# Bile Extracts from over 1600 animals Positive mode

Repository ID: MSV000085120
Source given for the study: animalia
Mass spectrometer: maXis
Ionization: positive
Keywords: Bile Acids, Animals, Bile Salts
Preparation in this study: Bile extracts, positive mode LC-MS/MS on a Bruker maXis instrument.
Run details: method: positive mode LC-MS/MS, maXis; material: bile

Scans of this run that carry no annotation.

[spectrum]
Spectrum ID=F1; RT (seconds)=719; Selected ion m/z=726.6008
# m/z;Abund (%)
658.6111;100
659.6168;56
660.6246;12
685.4335;9
542.4785;8
686.4344;7
658.4485;6
319.2223;6
135.0001;4

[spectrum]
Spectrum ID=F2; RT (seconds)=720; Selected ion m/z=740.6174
# m/z;Abund (%)
672.6296;100
673.6293;57
674.6409;12
670.6074;11
674.5831;6
670.5659;6
671.6070;5
737.6135;4

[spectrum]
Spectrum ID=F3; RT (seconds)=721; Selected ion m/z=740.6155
# m/z;Abund (%)
672.6216;100
673.6271;49
674.6085;12
670.6008;9
672.4969;7
672.4279;4

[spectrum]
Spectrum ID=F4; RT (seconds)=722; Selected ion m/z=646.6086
# m/z;Abund (%)
646.6107;100
510.2831;56
511.2797;21
284.2999;11
266.2885;11
644.6097;10
644.5747;10
264.2714;10
632.6432;9
510.1601;6
644.4789;5
282.2749;5
135.0140;5
177.1024;4

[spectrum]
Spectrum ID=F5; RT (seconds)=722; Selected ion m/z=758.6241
# m/z;Abund (%)
690.6321;100
688.6183;84
691.6371;43
689.6209;40
689.5194;10
691.5547;9
692.6533;8
690.4694;6
510.2794;6
184.0724;5
226.9448;4

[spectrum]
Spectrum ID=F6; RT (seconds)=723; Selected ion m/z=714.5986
# m/z;Abund (%)
646.6047;100
647.6094;40
510.2742;26
646.4960;10
648.6194;10
511.2862;7

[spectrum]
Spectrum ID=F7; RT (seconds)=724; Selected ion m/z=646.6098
# m/z;Abund (%)
646.6103;100
510.2724;32
264.2665;9
511.2756;9
632.6360;8
644.5968;7
266.2882;5
419.3355;5
632.5925;5
644.4921;4
284.2741;4
282.2896;3
268.3076;3
528.3159;3

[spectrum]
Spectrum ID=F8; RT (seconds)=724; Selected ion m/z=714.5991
# m/z;Abund (%)
646.6116;100
647.6111;37
510.2744;18
648.6199;12
511.2925;8

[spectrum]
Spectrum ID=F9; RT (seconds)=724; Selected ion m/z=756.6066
# m/z;Abund (%)
690.6416;100
688.6181;85
689.6287;46
691.6414;34
692.6527;8
684.6309;6
690.5000;5

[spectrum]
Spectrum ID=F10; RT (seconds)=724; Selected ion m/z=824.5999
# m/z;Abund (%)
690.6343;100
688.6212;100
689.6296;42
691.6358;36
542.2506;18
510.2698;7
685.6304;6
692.6376;6
689.5259;5
158.9629;4
690.4566;4
691.5339;4

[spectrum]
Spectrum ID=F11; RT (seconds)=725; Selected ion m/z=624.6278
# m/z;Abund (%)
622.0289;100
284.2961;55
606.6081;42
266.2881;31
340.3558;24
623.0292;20
607.6221;20
510.2668;16
285.2989;15
540.0079;13
266.2471;11
226.9553;10
135.0022;10
158.9642;9

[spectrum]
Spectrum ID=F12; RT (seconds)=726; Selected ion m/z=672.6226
# m/z;Abund (%)
672.6234;100
135.0007;17
651.6477;11
605.5500;10
651.6131;9
264.2693;9
669.3411;8
635.3218;8
651.5764;8
314.9775;7
419.3212;7
221.1266;7
670.6057;7
200.9506;7

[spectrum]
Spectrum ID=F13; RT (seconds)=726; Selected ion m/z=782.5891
# m/z;Abund (%)
646.6092;100
647.6077;41
510.2783;20
648.6333;8
648.5907;8
658.6011;6
526.2609;4
646.4026;4
647.4630;4
780.4711;4

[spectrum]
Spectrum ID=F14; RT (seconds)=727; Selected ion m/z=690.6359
# m/z;Abund (%)
690.6362;100
688.6170;81
226.9516;16
216.9272;9
510.2837;8
688.4798;8
158.9620;7
200.9485;5
280.9799;4
687.6348;4
688.4163;4
511.2424;4

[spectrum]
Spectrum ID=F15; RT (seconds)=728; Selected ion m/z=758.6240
# m/z;Abund (%)
690.6369;100
691.6345;55
688.6219;51
184.0711;42
689.6377;30
690.5561;12
226.9538;10
510.2848;10
216.9246;10
692.6632;9
148.0047;8
158.9594;8
226.9283;7
352.8893;7

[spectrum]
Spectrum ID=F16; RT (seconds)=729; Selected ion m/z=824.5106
# m/z;Abund (%)
824.5054;100
542.2555;89
690.6362;41
688.6207;28
543.2617;25
226.9493;19
689.5992;14
544.2565;11
218.9177;8
184.0672;7
688.5281;7
158.9571;7
690.4684;6
691.6401;6

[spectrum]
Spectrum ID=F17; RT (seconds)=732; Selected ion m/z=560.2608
# m/z;Abund (%)
560.2639;100
558.2379;9
226.9516;8
289.9070;8
158.9664;5
216.9215;5
494.2855;4
218.9178;3
221.9230;2
407.8692;2
194.9991;2
558.1621;2
200.9520;2
226.9047;1

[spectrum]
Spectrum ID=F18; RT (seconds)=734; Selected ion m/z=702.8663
# m/z;Abund (%)
226.9506;100
184.0723;47
158.9620;28
362.9245;13
430.9137;6
294.9401;4

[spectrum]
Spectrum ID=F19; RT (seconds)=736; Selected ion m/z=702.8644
# m/z;Abund (%)
226.9507;100
184.0726;50
362.9263;21
430.9146;15
158.9632;10
294.9377;7

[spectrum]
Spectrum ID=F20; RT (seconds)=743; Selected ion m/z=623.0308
# m/z;Abund (%)
540.0067;100
623.0329;100
477.9901;42
558.0129;31
393.9724;26
455.9865;25
475.9976;23
415.9493;15
351.9564;13
413.9751;13
541.0018;12
289.9431;12
539.9008;10
331.9528;10

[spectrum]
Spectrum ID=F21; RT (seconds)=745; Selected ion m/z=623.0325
# m/z;Abund (%)
540.0057;100
623.0287;94
477.9894;41
558.0184;40
455.9934;25
475.9970;23
393.9683;22
541.0074;16
331.9558;15
413.9756;14
351.9591;12
415.9736;12
478.9914;8
291.9380;5

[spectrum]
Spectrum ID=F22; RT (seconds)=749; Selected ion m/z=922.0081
# m/z;Abund (%)
922.0104;100
301.1324;6
790.0002;5
776.1167;4
226.9475;4
714.9877;4
305.1401;4
337.2614;3

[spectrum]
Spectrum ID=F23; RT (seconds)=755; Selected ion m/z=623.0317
# m/z;Abund (%)
540.0060;100
623.0308;99
558.0182;38
477.9895;35
475.9944;29
455.9901;24
393.9713;20
413.9778;17
415.9727;15
541.0070;13
331.9543;12
353.9526;9
351.9595;9
395.9634;7

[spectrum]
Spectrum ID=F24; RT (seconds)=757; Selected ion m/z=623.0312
# m/z;Abund (%)
540.0065;100
623.0297;99
477.9896;38
558.0196;32
393.9670;25
475.9925;22
455.9874;20
415.9739;14
413.9749;12
331.9550;12
541.0080;11
289.9398;8
457.9843;7
351.9567;7

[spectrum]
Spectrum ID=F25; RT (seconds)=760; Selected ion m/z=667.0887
# m/z;Abund (%)
622.0271;100
623.0342;37
540.0091;16
621.9092;7
508.8248;4

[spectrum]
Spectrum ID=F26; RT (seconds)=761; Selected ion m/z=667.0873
# m/z;Abund (%)
622.0351;100
540.0083;12
623.0371;11
477.9780;5
624.0197;5
621.8472;5
359.0156;5

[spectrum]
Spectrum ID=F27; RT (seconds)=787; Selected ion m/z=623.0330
# m/z;Abund (%)
540.0055;100
623.0312;97
477.9906;38
558.0173;37
475.9905;24
455.9898;20
393.9715;20
413.9748;16
415.9709;14
331.9524;12
541.0094;12
351.9589;9
457.9852;8
289.9413;7

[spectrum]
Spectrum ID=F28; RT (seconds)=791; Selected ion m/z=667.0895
# m/z;Abund (%)
622.0283;100
623.0379;14
540.0089;11
621.8349;4

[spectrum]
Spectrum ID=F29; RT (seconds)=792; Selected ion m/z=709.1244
# m/z;Abund (%)
622.0250;100
623.0169;20
540.0077;13
621.8571;10
705.9934;5
542.7935;5
624.0339;5
211.0842;5

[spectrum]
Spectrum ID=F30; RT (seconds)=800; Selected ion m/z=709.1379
# m/z;Abund (%)
622.0329;100
621.9312;13
623.0285;11
477.9978;7
435.9822;5
224.9379;5
241.0556;5
539.9868;5
621.7473;4
622.9875;4
353.8697;4
622.8823;4

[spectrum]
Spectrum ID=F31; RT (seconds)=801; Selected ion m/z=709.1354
# m/z;Abund (%)
622.0283;100
623.0283;20
621.9372;11
705.9805;5
524.8555;5
462.0396;5
545.8110;5
705.8940;5
535.7338;4
612.7065;4

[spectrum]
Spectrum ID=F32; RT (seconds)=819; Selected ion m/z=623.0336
# m/z;Abund (%)
540.0054;100
623.0309;92
477.9896;45
558.0161;36
393.9691;28
475.9946;26
455.9866;20
415.9722;16
413.9754;16
331.9532;12
541.0098;11
351.9587;9
457.9850;7
289.9390;6

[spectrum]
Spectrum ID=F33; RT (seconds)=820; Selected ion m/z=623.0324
# m/z;Abund (%)
540.0066;100
623.0314;93
477.9888;38
558.0159;33
393.9689;23
475.9947;22
455.9876;19
413.9764;16
415.9726;13
541.0091;13
331.9529;12
351.9596;10
289.9409;7
457.9791;6

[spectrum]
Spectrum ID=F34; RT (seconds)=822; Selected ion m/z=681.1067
# m/z;Abund (%)
622.0290;100
621.9203;13
623.0168;12
540.0093;11
501.9165;6
393.9720;5
360.0088;5
455.9600;5
359.0245;5
449.7664;5
276.9184;4
458.8887;4
621.8616;4

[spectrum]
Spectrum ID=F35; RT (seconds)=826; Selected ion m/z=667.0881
# m/z;Abund (%)
622.0289;100
623.0352;12
623.0049;12
621.9248;11
540.0247;9
539.9982;7
624.0366;5
477.9945;4

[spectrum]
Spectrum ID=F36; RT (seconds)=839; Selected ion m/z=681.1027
# m/z;Abund (%)
622.0297;100
623.0363;21
539.9989;16
475.9921;15
558.0322;10
621.8948;9
622.9683;8
359.0287;6
393.9521;6
344.9801;5
457.0109;5
481.1843;5
